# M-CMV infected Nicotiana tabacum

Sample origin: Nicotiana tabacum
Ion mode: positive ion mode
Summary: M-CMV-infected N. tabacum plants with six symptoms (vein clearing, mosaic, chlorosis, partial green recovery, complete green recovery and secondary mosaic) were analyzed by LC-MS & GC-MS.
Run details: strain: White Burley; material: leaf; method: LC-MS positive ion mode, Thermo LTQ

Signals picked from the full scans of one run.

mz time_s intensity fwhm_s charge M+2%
575.1 35 3.7e4 5 - -
447.3 35 3.6e4 4 - -
475.0 35 3.4e4 7 - -
518.9 35 3.1e4 5 - -
349.5 35 2.8e4 5 - -
579.2 35 2.4e4 2 - -
977.7 35 2.4e4 3 - -
302.7 35 2.4e4 5 - -
696.3 35 2.3e4 2 - -
728.1 35 2.2e4 3 - -
500.1 35 2.1e4 2 - -
923.8 35 1.8e4 4 - -
749.0 35 1.7e4 3 - -
999.6 35 1.5e4 6 - -
388.4 35 1.4e4 3 - -
931.6 35 1.4e4 4 - -
440.8 36 3.2e4 2 - -
595.6 36 2.9e4 3 - -
462.0 36 2.7e4 6 - -
346.2 36 2.4e4 4 - -
402.7 36 2.2e4 4 - -
423.3 36 2.0e4 4 - -
672.0 36 2.0e4 3 - -
282.5 36 2.0e4 3 - -
919.9 36 2.0e4 5 - -
944.0 36 1.5e4 6 - -
685.8 36 1.4e4 4 - -
496.9 36 3.0e4 4 - -
318.3 36 2.0e4 2 - -
381.7 36 2.0e4 1 - -
400.5 36 1.8e4 2 - -
814.6 36 1.8e4 2 - -
214.9 36 1.6e4 2 - -
745.0 36 1.6e4 3 - -
523.6 36 1.4e4 5 - -
348.8 37 5.9e4 3 - -
350.9 37 3.7e4 3 - -
801.7 37 2.0e4 6 - -
636.8 37 2.0e4 3 - -
497.8 37 1.9e4 3 - -
726.7 37 1.7e4 4 - -
300.8 37 4.9e4 2 - -
650.8 37 3.1e4 4 - -
238.9 37 2.9e4 5 - -
467.1 37 2.8e4 3 - -
564.8 37 2.4e4 2 - -
652.9 37 2.2e4 5 - -
437.1 37 2.1e4 3 - -
404.8 37 7.3e4 2 1 -
420.8 37 7.2e4 2 - -
298.7 37 5.3e4 2 - -
323.0 37 4.6e4 1 - -
550.9 37 4.1e4 3 - -
504.7 37 4.0e4 3 - -
434.9 37 2.9e4 4 - -
406.9 37 2.9e4 3 - -
520.9 37 2.9e4 3 - -
634.6 37 2.9e4 5 - -
734.9 37 2.6e4 3 1 -
554.2 37 2.5e4 1 - -
580.9 37 2.5e4 8 - -
832.8 37 2.4e4 3 - -
657.1 37 2.0e4 7 - -
773.8 37 1.7e4 3 - -
664.8 37 1.6e4 4 - -
738.0 37 1.5e4 4 - -
488.8 38 6.4e4 2 - -
712.5 38 6.0e4 1 1 -
190.9 38 5.7e4 2 - -
504.8 38 5.4e4 3 - -
786.6 38 5.3e4 2 1 -
572.8 38 4.6e4 2 - -
742.6 38 4.4e4 2 - -
546.6 38 4.3e4 5 - -
756.5 38 4.3e4 3 - -
490.8 38 4.1e4 2 - -
796.5 38 3.9e4 3 - -
588.7 38 3.7e4 4 - -
574.7 38 3.6e4 2 1 -
658.9 38 3.5e4 3 - -
630.7 38 3.5e4 3 - -
590.6 38 3.5e4 2 - -
716.6 38 3.5e4 7 - -
627.7 38 2.8e4 6 - -
296.9 38 2.8e4 4 - -
464.9 38 2.7e4 2 - -
678.7 38 2.6e4 3 - -
740.7 38 2.6e4 2 - -
826.7 38 2.2e4 4 - -
670.7 38 2.1e4 9 - -
922.7 38 2.0e4 3 - -
994.6 38 1.9e4 3 - -
761.9 38 1.7e4 2 - -
990.0 38 1.6e4 2 - -
970.6 38 1.6e4 2 - -
658.0 38 1.6e4 4 - -
382.9 38 1.6e4 4 - -
883.2 38 1.4e4 3 - -
640.7 38 1.4e4 3 - -
620.6 38 5.1e4 2 - -
702.5 38 5.1e4 2 - -
274.9 38 4.8e4 2 - -
700.7 38 4.7e4 2 1 -
862.5 38 4.0e4 2 1 -
788.5 38 4.0e4 3 - -
696.8 38 3.7e4 2 - -
612.9 38 3.4e4 3 - -
780.7 38 3.3e4 3 1 -
295.1 38 3.3e4 2 - -
778.5 38 3.2e4 4 - -
768.5 38 3.1e4 2 - -
842.4 38 3.0e4 4 - -
872.5 38 3.0e4 2 - -
858.9 38 2.8e4 3 - -
867.9 38 2.6e4 3 - -
776.8 38 2.6e4 2 - -
428.9 38 2.3e4 4 - -
870.6 38 2.3e4 2 - -
938.6 38 2.2e4 2 - -
988.7 38 2.2e4 2 - -
854.7 38 2.1e4 2 1 -
844.4 38 2.1e4 1 - -
971.7 38 1.9e4 2 - -
864.5 38 1.9e4 4 - -
540.0 38 1.9e4 1 - -
798.7 38 1.9e4 2 - -
955.8 38 1.8e4 5 - -
948.7 38 1.7e4 3 - -
851.6 38 1.7e4 4 - -
869.6 38 1.6e4 3 - -
871.3 38 1.6e4 5 - -
827.4 38 1.6e4 2 - -
853.3 38 1.6e4 4 - -
87.0 38 1.5e4 4 - -
933.7 38 1.5e4 6 - -
921.7 38 1.5e4 2 - -
749.5 38 1.5e4 2 - -
819.7 38 1.4e4 4 - -
492.9 38 1.4e4 2 - -
787.4 38 1.4e4 4 - -
526.9 39 7.4e4 2 1 -
522.8 39 6.6e4 2 - -
164.1 39 5.7e4 2 - -
528.9 39 5.5e4 1 1 -
516.8 39 5.4e4 1 - -
692.6 39 5.2e4 2 - -
694.8 39 5.1e4 3 - -
606.8 39 4.8e4 3 - -
358.9 39 4.7e4 2 - -
598.7 39 4.7e4 1 1 -
682.9 39 4.5e4 2 - -
690.5 39 4.5e4 2 - -
674.8 39 4.4e4 1 - -
369.0 39 4.4e4 2 - -
676.4 39 4.3e4 2 - -
991.2 39 4.1e4 1 - -
432.8 39 3.8e4 2 - -
686.6 39 3.8e4 2 - -
623.1 39 3.6e4 1 - -
117.1 39 3.5e4 4 - -
704.3 39 3.4e4 2 - -
538.8 39 3.2e4 2 - -
760.5 39 3.2e4 2 - -
667.7 39 3.1e4 2 - -
684.7 39 3.1e4 2 - -
687.8 39 3.0e4 3 - -
865.9 39 2.9e4 2 1 -
766.6 39 2.7e4 3 - -
774.7 39 2.7e4 3 - -
578.7 39 2.7e4 2 - -
566.8 39 2.7e4 6 - -
654.8 39 2.6e4 2 1 -
992.9 39 2.4e4 3 - -
706.5 39 2.4e4 3 - -
833.8 39 2.3e4 7 - -
519.8 39 2.3e4 2 - -
807.7 39 2.2e4 2 - -
905.3 39 2.2e4 1 - -
596.7 39 2.2e4 3 - -
612.4 39 2.2e4 1 - -
569.8 39 2.0e4 4 - -
887.8 39 2.0e4 3 1 -
812.8 39 2.0e4 1 - -
922.2 39 2.0e4 5 - -
942.8 39 1.9e4 2 - -
622.3 39 1.9e4 2 - -
918.2 39 1.9e4 3 - -
907.0 39 1.9e4 4 - -
644.8 39 1.8e4 1 - -
521.9 39 1.8e4 4 - -
371.0 39 1.8e4 2 - -
793.8 39 1.8e4 4 - -
805.6 39 1.8e4 1 - -
893.9 39 1.8e4 4 1 -
902.5 39 1.7e4 3 - -
508.6 39 1.7e4 4 - -
810.3 39 1.6e4 1 - -
744.5 39 1.6e4 2 - -
980.9 39 1.6e4 2 - -
586.2 39 1.6e4 5 - -
976.4 39 1.5e4 5 - -
892.5 39 1.5e4 1 - -
979.4 39 1.5e4 2 - -
638.9 39 1.5e4 5 - -
727.5 39 1.4e4 2 - -
194.0 39 7.5e4 1 - -
144.0 39 6.5e4 1 - -
156.2 39 6.3e4 1 - -
602.9 39 6.1e4 3 1 -
213.1 39 5.0e4 3 - -
604.9 39 5.0e4 1 - -
177.2 39 4.7e4 1 - -
923.5 39 4.4e4 3 1 -
772.7 39 4.2e4 1 - -
958.2 39 4.2e4 2 - -
962.1 39 4.2e4 3 - -
970.1 39 4.1e4 1 - -
625.1 39 4.0e4 2 1 -
820.9 39 3.9e4 3 - -
264.4 39 3.6e4 3 - -
548.8 39 3.5e4 3 - -
584.2 39 3.5e4 2 - -
910.1 39 3.5e4 1 - -
849.5 39 3.3e4 1 - -
752.7 39 3.3e4 2 - -
926.7 39 3.1e4 2 - -
961.2 39 3.1e4 1 - -
661.9 39 3.0e4 2 - -
750.9 39 3.0e4 5 - -
875.4 39 3.0e4 4 - -
592.0 39 3.0e4 2 - -
940.0 39 2.8e4 3 - -
996.6 39 2.8e4 2 1 -
679.9 39 2.8e4 1 - -
846.7 39 2.7e4 1 - -
928.6 39 2.7e4 4 - -
629.7 39 2.7e4 6 - -
662.9 39 2.7e4 2 - -
954.2 39 2.6e4 2 - -
582.8 39 2.6e4 2 - -
828.1 39 2.6e4 1 - -
968.1 39 2.4e4 3 - -
745.9 39 2.4e4 3 - -
669.9 39 2.4e4 2 - -
977.8 39 2.4e4 2 - -
983.5 39 2.3e4 2 1 -
907.6 39 2.3e4 2 1 -
730.9 39 2.2e4 2 - -
457.0 39 2.2e4 2 - -
899.6 39 2.2e4 4 - -
981.8 39 2.1e4 3 1 -
946.7 39 2.1e4 2 - -
831.5 39 2.1e4 4 - -
883.9 39 2.0e4 3 - -
972.7 39 2.0e4 2 1 -
581.9 39 1.9e4 4 - -
759.7 39 1.9e4 3 - -
882.6 39 1.8e4 3 - -
803.4 39 1.8e4 2 - -
717.7 39 1.7e4 3 - -
952.6 39 1.7e4 4 - -
915.4 39 1.7e4 4 - -
783.8 39 1.5e4 4 - -
665.6 39 1.4e4 5 - -
501.6 39 1.4e4 3 - -
266.1 39 7.4e4 1 - -
304.3 39 7.2e4 2 - -
330.9 39 6.3e4 1 - -
828.6 39 2.1e4 3 - -
874.7 39 1.8e4 4 - -
901.4 39 1.8e4 3 - -
270.3 40 3.1e4 1 - -
577.6 40 3.1e4 2 - -
563.8 40 2.8e4 2 - -
320.0 40 3.7e4 3 - -
306.2 40 5.3e4 3 - -
321.1 40 2.7e4 2 - -
323.1 40 1.5e4 2 - -
350.1 41 5.8e4 3 1 -
220.0 41 5.6e4 3 - -
300.0 41 5.5e4 2 - -
189.1 41 5.0e4 2 - -
201.2 41 4.8e4 4 - -
152.1 41 3.8e4 4 - -
338.2 41 2.4e4 3 - -
296.1 41 2.2e4 3 - -
305.2 41 1.8e4 4 - -
283.9 41 5.9e4 1 - -
332.1 41 5.3e4 3 - -
349.3 41 3.9e4 3 - -
249.2 41 3.4e4 2 - -
251.0 41 3.2e4 1 - -
299.4 41 3.0e4 2 - -
250.1 41 2.6e4 2 - -
368.0 41 2.1e4 2 - -
367.2 41 2.0e4 3 - -
221.1 41 1.7e4 4 - -
355.5 41 1.4e4 4 - -
248.1 42 2.2e4 3 - -
334.2 42 1.9e4 3 - -
272.0 42 1.5e4 2 - -
360.2 42 3.9e4 6 - -
246.3 42 3.9e4 1 - -
183.1 42 1.7e4 6 - -
141.1 42 1.6e4 2 - -
166.1 42 5.5e4 2 - -
346.1 42 4.8e4 2 1 14
114.1 42 3.1e4 2 - -
212.9 42 2.6e4 4 - -
97.0 42 2.2e4 8 - -
310.2 43 6.9e4 2 1 7
175.2 43 2.2e4 3 - -
129.1 43 6.9e4 2 - -
297.9 43 3.6e4 2 - -
293.3 43 2.0e4 2 - -
179.2 44 6.0e4 2 - -
127.1 44 3.3e4 4 - -
101.0 44 3.3e4 28 - -
146.1 44 3.1e4 3 - -
143.1 44 2.0e4 27 - -
128.2 44 1.5e4 4 - -
373.3 44 5.8e4 3 - -
110.1 44 3.5e4 3 - -
111.0 44 3.5e4 3 - -
246.3 44 3.3e4 2 - -
203.1 44 4.6e4 2 - -
125.0 44 2.8e4 4 - -
165.1 44 1.7e4 11 - -
850.1 45 3.3e4 2 - -
416.3 45 3.1e4 3 - -
222.1 45 2.8e4 5 - -
532.2 45 2.7e4 2 1 8
268.5 45 1.8e4 3 - -
234.1 46 6.6e4 2 - -
255.1 46 5.5e4 2 - -
276.3 46 4.9e4 2 - -
370.1 46 3.7e4 2 - -
269.1 46 2.3e4 3 - -
308.0 46 2.3e4 2 - -
251.2 46 1.5e4 3 - -
161.1 46 4.9e4 4 - -
115.1 47 2.2e4 21 - -
167.1 47 3.5e4 24 - -
242.1 48 6.2e4 7 - -
184.1 48 6.0e4 2 - -
401.7 48 3.7e4 2 - -
215.1 48 2.3e4 2 - -
400.9 48 1.7e4 2 - -
240.1 49 1.8e4 6 - -
241.4 49 1.4e4 3 - -
702.2 49 2.0e4 2 - -
475.0 49 1.9e4 3 - -
91.0 50 7.2e4 20 - -
677.0 50 2.2e4 2 1 -
224.2 50 2.1e4 7 - -
218.1 50 2.0e4 2 - -
293.2 50 2.0e4 8 - -
244.2 50 1.9e4 2 - -
669.1 50 1.4e4 2 - -
269.1 50 2.5e4 2 - -
182.1 51 6.8e4 4 - -
172.1 51 6.3e4 3 - -
247.9 51 5.0e4 6 - -
264.2 52 6.0e4 2 - -
206.1 52 3.5e4 7 - -
190.2 52 2.5e4 4 - -
265.3 52 1.9e4 4 - -
162.2 52 3.9e4 5 - -
267.2 52 3.6e4 3 1 -
247.3 52 1.9e4 10 - -
445.2 52 1.5e4 5 - -
236.0 53 1.9e4 2 - -
249.1 53 3.0e4 3 - -
456.9 53 1.4e4 3 - -
157.0 53 4.4e4 4 - -
436.8 53 2.6e4 2 - -
472.7 53 1.9e4 4 1 -
325.1 53 1.8e4 4 1 -
285.6 53 1.5e4 2 - -
472.3 54 1.5e4 3 - -
266.1 54 1.4e4 10 - -
610.1 54 2.0e4 2 1 22
441.1 54 1.5e4 4 1 -
208.9 55 4.7e4 3 - -
192.1 55 2.4e4 3 - -
269.9 55 2.1e4 2 - -
271.1 55 4.2e4 2 - -
413.9 55 3.1e4 2 1 -
369.0 55 2.0e4 2 - -
286.3 55 1.8e4 5 - -
316.2 55 1.5e4 5 - -
132.1 56 3.7e4 2 - -
217.1 56 2.5e4 4 - -
246.2 56 3.5e4 2 - -
303.0 56 3.4e4 1 - -
341.2 56 2.7e4 2 1 10
212.0 56 2.7e4 2 - -
292.0 56 2.3e4 2 - -
123.1 56 1.7e4 28 - -
263.2 56 1.6e4 6 - -
